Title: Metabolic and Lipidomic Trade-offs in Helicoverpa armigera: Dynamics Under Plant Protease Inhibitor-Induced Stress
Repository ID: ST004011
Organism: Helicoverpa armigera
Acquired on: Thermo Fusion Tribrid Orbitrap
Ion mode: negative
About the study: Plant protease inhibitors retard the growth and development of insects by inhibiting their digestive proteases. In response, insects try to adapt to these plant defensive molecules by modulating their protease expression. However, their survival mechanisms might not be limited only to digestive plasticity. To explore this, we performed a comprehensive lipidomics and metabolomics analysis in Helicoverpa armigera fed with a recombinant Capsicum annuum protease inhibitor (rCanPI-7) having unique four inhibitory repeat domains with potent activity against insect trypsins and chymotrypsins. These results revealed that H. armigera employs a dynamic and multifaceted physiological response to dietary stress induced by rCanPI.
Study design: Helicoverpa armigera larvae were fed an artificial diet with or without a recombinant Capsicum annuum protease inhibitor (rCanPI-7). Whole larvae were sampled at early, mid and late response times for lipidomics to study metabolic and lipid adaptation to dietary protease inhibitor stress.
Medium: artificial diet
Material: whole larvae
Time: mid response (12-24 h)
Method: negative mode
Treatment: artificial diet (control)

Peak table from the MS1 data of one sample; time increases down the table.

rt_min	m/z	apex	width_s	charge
0.07	686.7522	3.9e4	7	-
0.07	470.8386	3.4e4	7	-
0.07	334.8637	3.0e4	7	-
0.07	340.8357	2.9e4	7	-
0.07	521.7740	2.7e4	7	-
0.07	388.8740	2.4e4	16	-
0.07	229.8743	2.1e4	8	-
0.07	285.9087	1.7e4	11	-
0.07	332.8694	1.6e4	15	-
0.07	239.9032	1.5e4	10	-
0.10	320.8864	2.5e4	13	-
0.10	411.8811	2.3e4	16	-
0.10	338.8591	2.0e4	10	-
0.10	410.8650	1.8e4	21	-
0.11	400.8568	1.5e4	24	-
0.11	812.7719	1.2e4	18	-
0.13	386.8589	1.9e4	19	-
0.13	542.8219	1.9e4	14	-
0.14	524.8490	3.4e4	22	1
0.14	456.8615	2.9e4	22	-
0.18	660.8243	1.8e4	30	-
0.18	614.8274	1.2e4	31	-
0.19	592.8367	2.7e4	28	1
0.23	546.8400	1.5e4	22	-
0.23	615.8440	9.1e3	20	-
0.25	728.8120	1.4e4	27	-
0.31	724.7995	1.1e4	25	-
0.33	486.8183	9.4e3	21	-
0.35	672.8596	1.4e4	17	-
0.36	435.8941	1.3e4	14	-
0.37	860.8475	9.0e3	19	-
0.39	294.9535	2.1e4	20	-
0.39	714.8447	1.7e4	17	-
0.39	400.9094	1.7e4	20	-
0.39	432.8654	9.7e3	16	-
0.40	468.8969	2.8e4	20	-
0.40	724.8731	2.8e4	19	-
0.40	604.8721	2.5e4	19	-
0.42	594.8648	8.7e3	17	-
0.42	636.8285	8.2e3	18	-
0.42	454.9273	8.2e3	17	-
0.43	390.8921	1.5e4	21	1
0.43	554.8058	1.3e4	11	-
0.43	526.8554	8.7e3	16	-
0.43	364.8778	8.7e3	15	-
0.43	531.8836	8.6e3	14	-
0.43	657.8890	8.2e3	19	-
0.43	282.8557	8.2e3	17	-
0.44	510.8816	4.9e4	18	-
0.44	786.8436	1.9e4	15	-
0.44	436.8775	1.7e4	23	-
0.46	578.8693	3.9e4	18	1
0.46	390.9014	2.8e4	19	-
0.46	572.8522	2.2e4	13	-
0.46	792.8605	1.6e4	19	-
0.46	640.8397	1.5e4	15	-
0.46	458.8794	1.3e4	19	-
0.46	500.8531	1.3e4	10	-
0.46	740.8470	9.6e3	17	-
0.46	594.8420	8.4e3	18	-
0.46	312.8852	8.3e3	21	-
0.46	716.8413	8.3e3	13	-
0.47	308.9162	1.7e4	17	-
0.47	332.9219	1.5e4	17	-
0.47	708.8278	1.2e4	18	-
0.47	526.8664	1.1e4	18	1
0.47	428.9617	8.3e3	9	-
0.47	458.8684	8.2e3	10	-
0.48	442.8941	5.7e4	19	1
0.48	536.8845	3.2e4	20	-
0.48	322.9138	2.9e4	20	-
0.48	718.8560	2.7e4	16	-
0.48	646.8571	2.7e4	17	1
0.48	238.9317	2.5e4	18	-
0.48	430.9284	1.9e4	18	-
0.48	322.9046	1.8e4	23	-
0.48	350.8431	1.8e4	18	-
0.48	368.8897	1.8e4	16	-
0.48	498.9160	1.7e4	16	-
0.48	469.9131	1.6e4	14	-
0.48	508.8774	1.2e4	13	-
0.48	712.8387	1.0e4	19	-
0.48	384.8844	9.8e3	20	-
0.48	502.8498	8.9e3	11	-
0.49	582.8811	6.4e4	20	1
0.49	656.8856	5.2e4	19	-
0.49	306.9192	4.5e4	21	-
0.49	362.9410	3.8e4	23	1
0.49	458.8890	2.4e4	17	-
0.49	580.8661	1.5e4	17	-
0.49	566.9034	1.5e4	17	-
0.49	634.8911	1.2e4	20	-
0.49	568.8406	1.1e4	14	-
0.49	854.8309	1.0e4	16	-
0.49	240.9288	9.0e3	15	-
0.49	448.8600	8.6e3	14	-
0.51	650.8686	4.1e4	19	1
0.51	504.8648	1.9e4	20	-
0.51	376.9036	1.8e4	18	-
0.51	418.8307	1.3e4	21	-
